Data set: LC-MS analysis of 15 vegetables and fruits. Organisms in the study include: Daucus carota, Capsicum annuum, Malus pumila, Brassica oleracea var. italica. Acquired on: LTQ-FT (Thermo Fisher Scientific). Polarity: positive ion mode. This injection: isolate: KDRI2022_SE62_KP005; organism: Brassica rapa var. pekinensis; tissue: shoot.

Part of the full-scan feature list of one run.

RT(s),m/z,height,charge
1343,523.382,9.4e3,-
1343,344.091,7.8e3,-
1348,297.082,4.6e3,-
1353,195.087,5.2e3,-
1359,419.319,4.9e3,-
1363,308.092,5.4e3,-
1372,1120.613,6.4e3,-
1374,320.181,5.5e3,-
1377,265.121,5.7e3,-
1389,363.175,1.5e4,-
1389,436.341,1.4e4,1
1389,364.116,6.7e3,-
1393,388.108,9.6e3,-
1393,325.210,7.5e3,-
1398,226.011,1.6e4,-
1398,413.059,9.5e3,-
1398,216.123,6.9e3,-
1402,188.055,2.0e4,-
1402,369.129,1.2e4,-
1402,205.081,8.2e3,-
1405,614.737,1.9e4,-
1405,670.714,8.2e3,-
1405,255.006,7.9e3,-
1405,304.248,5.7e3,-
1408,297.039,2.6e4,-
1408,260.160,2.2e4,-
1408,349.008,1.5e4,-
1408,330.999,7.7e3,-
1412,407.998,1.8e4,-
1417,205.064,4.6e4,-
1424,412.181,3.5e4,-
1424,312.130,3.4e4,-
1426,896.314,6.1e4,1
1428,615.792,3.2e4,-
1428,959.677,3.1e4,-
1430,578.295,6.1e4,-
1430,173.128,5.9e4,-
1430,610.565,4.8e4,-
1430,613.743,4.6e4,-
1430,967.415,4.4e4,-
1430,839.168,2.9e4,-
1430,441.895,2.7e4,-
1430,847.057,2.7e4,-
1430,736.491,2.5e4,-
1430,409.162,2.5e4,-
1430,474.219,2.4e4,-
1430,846.069,2.3e4,-
1433,312.164,3.5e4,-
1433,418.315,3.2e4,-
1435,747.088,6.0e4,-
1435,522.377,4.9e4,1
1435,549.342,3.4e4,-
1435,565.230,2.6e4,-
1435,666.254,2.3e4,-
1435,670.707,2.0e4,-
1435,284.097,1.3e4,-
1444,322.106,2.6e4,-
1455,349.008,2.9e4,-
1455,407.996,2.6e4,-
1455,372.023,1.1e4,-
1458,297.039,4.3e4,-
1458,241.154,1.3e4,-
1462,247.129,1.4e4,-
1462,287.221,1.3e4,-
1466,223.107,4.7e4,-
1466,414.186,3.3e4,-
1466,165.054,2.5e4,-
1466,276.143,1.0e4,-
1469,188.055,3.0e4,-
1469,490.026,2.5e4,-
1471,764.235,6.0e4,-
1471,234.133,2.5e4,-
1471,233.113,1.7e4,-
1481,364.206,2.7e4,-
1481,291.173,1.1e4,-
1484,714.258,4.9e4,-
1484,896.317,3.6e4,-
1484,342.140,2.9e4,-
1484,204.086,8.5e3,-
1486,624.245,5.9e4,-
1486,173.128,5.9e4,-
1486,614.737,5.4e4,-
1486,843.095,4.2e4,-
1486,615.788,2.8e4,-
1486,263.196,2.6e4,-
1486,670.715,2.5e4,-
1486,418.315,2.1e4,-
1486,676.591,1.9e4,-
1486,750.979,1.7e4,-
1486,839.173,1.7e4,-
1488,671.963,4.1e4,-
1488,748.641,4.1e4,-
1488,964.820,3.8e4,-
1488,959.676,3.5e4,-
1488,538.223,3.3e4,-
1488,1124.126,1.9e4,-
1488,751.763,1.6e4,-
1488,338.253,1.0e4,-
1490,312.165,2.1e4,-
1490,818.289,2.0e4,-
1492,433.169,3.0e4,-
1495,380.300,2.1e4,-
1495,523.380,1.3e4,-
1497,370.170,1.4e4,-
1497,670.708,1.3e4,-
1500,908.246,5.9e4,-
1509,392.202,7.0e3,-
1516,318.165,1.6e4,-
1516,234.133,1.5e4,-
1516,393.078,8.9e3,-
1516,422.122,7.1e3,-
1519,649.216,3.7e4,-
1519,374.056,2.3e4,-
1519,666.243,2.1e4,-
1519,233.113,1.4e4,-
1519,538.125,1.1e4,-
1519,261.108,6.1e3,-
1522,278.171,3.0e4,-
1522,667.149,1.7e4,-
1522,674.481,1.1e4,-
1522,325.210,7.6e3,-
1522,469.098,5.3e3,-
1526,324.110,2.1e4,-
1526,412.013,2.0e4,-
1526,421.093,1.7e4,-
1526,436.341,1.6e4,-
1526,798.283,7.9e3,-
1526,655.167,7.2e3,-
1526,959.666,6.9e3,-
1526,684.172,6.4e3,-
1526,764.129,5.0e3,-
1526,452.070,4.9e3,-
1526,372.114,4.5e3,-
1530,261.144,1.4e4,-
1530,781.253,1.2e4,-
1530,497.186,9.8e3,-
1534,203.139,7.0e3,-
1534,332.055,5.8e3,-
1538,216.123,5.6e3,-
1541,469.002,1.6e4,-
1541,295.104,1.1e4,-
1547,252.108,1.1e4,-
1547,314.171,8.6e3,-
1547,189.123,6.4e3,-
1551,441.903,4.7e3,-
1556,664.229,8.5e3,-
1556,841.116,5.1e3,-
1560,619.291,3.3e4,-
1560,747.079,9.5e3,-
1560,344.180,9.1e3,-
1564,420.105,2.5e4,-
1564,286.091,2.3e4,-
1564,306.165,1.1e4,-
1564,612.643,1.1e4,-
1564,261.108,8.1e3,-
1564,518.242,5.5e3,-
1568,416.117,1.7e4,-
1568,383.144,1.6e4,-
1568,172.169,5.1e3,-
1573,261.144,2.1e4,-
1573,323.069,1.6e4,-
1573,433.192,1.5e4,-
1573,346.196,1.0e4,-
1573,386.129,9.8e3,-
1577,483.113,9.7e3,-
1577,304.247,7.7e3,-
1577,466.086,7.4e3,-
1577,751.765,4.8e3,-
1580,445.240,1.1e4,-
1580,422.122,1.0e4,-
1580,237.087,7.0e3,-
1583,473.223,9.8e3,-
1583,203.139,6.8e3,-
1587,274.006,7.0e3,-
1591,221.092,6.4e3,-
1595,655.167,2.5e4,-
1595,796.268,9.4e3,-
1595,189.123,8.1e3,-
1595,542.217,5.7e3,-
1600,798.284,1.3e4,-
1600,523.202,1.2e4,-
1603,308.112,1.0e4,-
1603,387.223,8.3e3,-
1603,846.057,5.9e3,-
1603,445.191,4.8e3,-
1607,508.147,3.4e4,1
1607,538.126,3.0e4,-
1607,419.212,1.8e4,-
1611,396.175,1.6e4,-
1611,485.234,1.5e4,2
1616,358.189,1.9e4,-
1616,313.131,1.4e4,-
1616,703.260,5.4e3,-
1620,667.148,6.0e4,-
1620,374.056,5.2e4,-
1620,469.002,2.8e4,-
1620,346.196,2.2e4,-
1620,464.234,1.7e4,-
1620,291.100,1.5e4,-
1620,419.176,1.2e4,-
1620,478.228,1.1e4,-
1620,419.114,1.1e4,-
1620,669.147,9.5e3,-
1620,336.159,7.4e3,-
1620,463.103,6.4e3,-
1620,347.012,5.1e3,-
1625,412.012,2.9e4,-
1625,310.059,1.5e4,-
1625,505.153,8.3e3,-
1625,396.038,6.2e3,-
1628,415.218,5.0e4,-
1628,562.264,6.3e3,-
1631,473.223,1.7e4,-
1631,285.082,1.5e4,-
1631,478.136,8.5e3,-
1634,482.176,3.2e4,-
1634,287.221,1.3e4,-
1634,294.145,9.3e3,-
1634,751.768,5.8e3,-
1634,395.130,4.5e3,-
1638,318.202,2.4e4,-
1638,703.269,7.8e3,-
1638,379.136,7.2e3,-
1638,207.159,6.1e3,-
1643,389.202,2.1e4,-
1643,381.061,1.6e4,-
1643,387.223,1.5e4,-
1643,331.197,1.5e4,-
1643,324.095,1.1e4,-
1643,674.481,1.0e4,-
1643,365.086,7.8e3,-
1643,614.284,7.0e3,-
1648,419.213,4.9e4,-
1648,541.215,3.5e4,-
1648,299.106,2.2e4,-
1648,623.133,1.8e4,-
1648,313.131,1.4e4,-
1648,215.139,1.3e4,-
1648,534.266,1.1e4,-
1648,543.173,9.5e3,-
1648,253.118,6.4e3,-
1653,298.114,2.3e4,-
1656,378.132,3.7e4,-
1656,610.271,3.0e4,1
1656,386.129,1.6e4,-
1656,483.113,1.4e4,-
1656,843.093,1.1e4,-
1656,546.173,1.0e4,-
1656,959.678,8.4e3,-
1661,447.244,2.1e4,-
1661,286.092,2.1e4,-
1661,279.158,4.9e3,-
1666,217.154,3.8e4,-
1666,294.144,2.5e4,-
1666,496.191,2.5e4,-
1666,536.281,1.9e4,-
1666,677.019,1.6e4,-
1666,198.185,1.1e4,-
1672,286.139,2.9e4,-
1672,568.134,8.9e3,-
1672,643.222,8.9e3,-
1672,392.287,7.8e3,-
1672,750.987,4.7e3,-
1678,247.128,2.3e4,-
1678,369.128,1.5e4,-
1678,515.258,1.3e4,-
1678,390.151,8.0e3,-
1678,288.192,6.3e3,-
1682,677.214,3.2e4,1
1682,337.159,1.5e4,-
1682,348.176,1.4e4,-
1682,623.129,1.3e4,-
1682,342.117,1.1e4,-
1682,465.723,8.2e3,-
1682,367.641,6.9e3,-
1682,408.234,4.9e3,-
1686,316.186,2.7e4,-
1686,304.150,2.4e4,-
1686,349.207,2.2e4,-
1686,661.237,2.2e4,-
1686,328.160,1.7e4,-
1686,778.186,8.9e3,-
1694,407.083,7.1e3,-
1694,297.107,6.0e3,-
1697,380.148,5.4e4,1
1697,523.202,4.0e4,1
1697,508.147,2.8e4,-
1697,391.283,2.4e4,-
1697,226.071,2.0e4,-
1697,376.171,9.9e3,-
1697,318.166,7.8e3,-
1697,390.186,6.8e3,-
1701,741.829,4.1e4,2
1701,496.192,2.6e4,-
1701,694.212,2.4e4,-
1701,249.206,1.7e4,-
1701,344.181,1.3e4,-
1701,286.176,1.0e4,-
1701,476.188,9.4e3,-
1701,195.087,5.6e3,-
1706,344.137,5.1e3,-
1710,670.199,1.7e4,-
1710,272.161,8.7e3,-
1715,584.217,1.3e4,-
1719,210.076,7.0e3,-
1723,515.282,2.5e4,-
1723,474.105,8.6e3,-
1723,348.177,6.7e3,-
1723,362.157,6.5e3,-
1723,967.404,6.4e3,-
1727,574.271,2.1e4,-
1727,486.253,1.8e4,-
1727,294.154,1.5e4,-
1727,490.251,1.2e4,-
1727,365.154,9.5e3,-
1731,376.072,5.4e4,1
1731,671.180,5.3e4,-
1731,414.028,2.4e4,-
1731,768.165,2.2e4,-
1731,471.018,2.1e4,-
1731,337.160,1.7e4,-
1731,348.128,1.3e4,-
1731,343.160,1.2e4,-
1731,421.129,8.5e3,-
1731,552.266,8.2e3,-
1731,388.217,6.6e3,-
1731,496.073,6.2e3,-
1731,455.047,4.9e3,-
1731,473.017,4.6e3,-
1736,688.204,1.0e4,-
1741,499.262,5.4e4,2
1741,328.139,4.4e4,-
1745,302.123,3.0e4,-
1745,332.181,8.4e3,-
1753,260.158,2.7e4,-
1753,380.181,2.3e4,-
1758,414.283,3.7e4,-
1758,557.367,2.8e4,-
1760,676.593,3.5e4,-
1763,959.673,6.1e4,-
1763,615.794,5.0e4,-
1763,610.563,4.3e4,-
1763,751.769,4.0e4,-
1763,675.332,3.4e4,-
1766,751.780,4.3e4,-
1766,613.688,3.8e4,-
1766,675.324,3.2e4,-
1766,673.636,3.0e4,-
1768,579.104,5.8e4,-
1768,548.197,4.3e4,-
1768,461.194,4.2e4,-
1768,841.116,3.2e4,-
1770,1120.598,4.2e4,-
1773,393.099,2.7e4,-
1775,203.138,2.7e4,-
1775,557.360,1.7e4,-
1777,268.118,2.5e4,-
1777,750.988,1.4e4,-
1786,369.111,3.2e4,-
1786,465.061,2.6e4,-
1791,385.136,6.5e3,-
1794,417.234,4.8e4,-
1794,178.090,1.7e4,-
1794,434.742,8.1e3,-
1799,368.097,3.6e4,-
1799,316.085,1.2e4,-
1809,802.391,1.3e4,-
1809,436.341,1.2e4,-
1809,246.144,1.0e4,-
1809,199.987,5.3e3,-
1814,535.269,3.3e4,-
1814,261.144,1.5e4,-
1814,498.256,7.5e3,-
1819,518.281,3.8e4,-
1819,260.160,2.0e4,-
1819,344.181,1.9e4,-
1819,456.163,1.0e4,-
1819,445.227,7.2e3,-
1819,247.129,5.7e3,-
1819,286.176,5.3e3,-
1825,221.092,2.2e4,-
1825,383.163,1.5e4,-
1825,516.228,5.5e3,-
1830,818.133,3.3e4,-
1830,369.111,3.3e4,-
1830,465.062,3.1e4,-
1830,512.256,2.7e4,-
1830,645.307,2.6e4,-
1830,684.173,1.9e4,-
1830,415.219,1.6e4,-
1830,461.208,1.3e4,-
1830,258.073,1.2e4,-
1830,399.085,1.1e4,-
1830,281.149,9.6e3,-
1830,223.053,9.5e3,-
1834,346.095,4.1e4,-
1834,415.116,2.2e4,-
1834,663.320,2.0e4,-
1834,573.186,1.3e4,-
1834,981.289,1.1e4,2
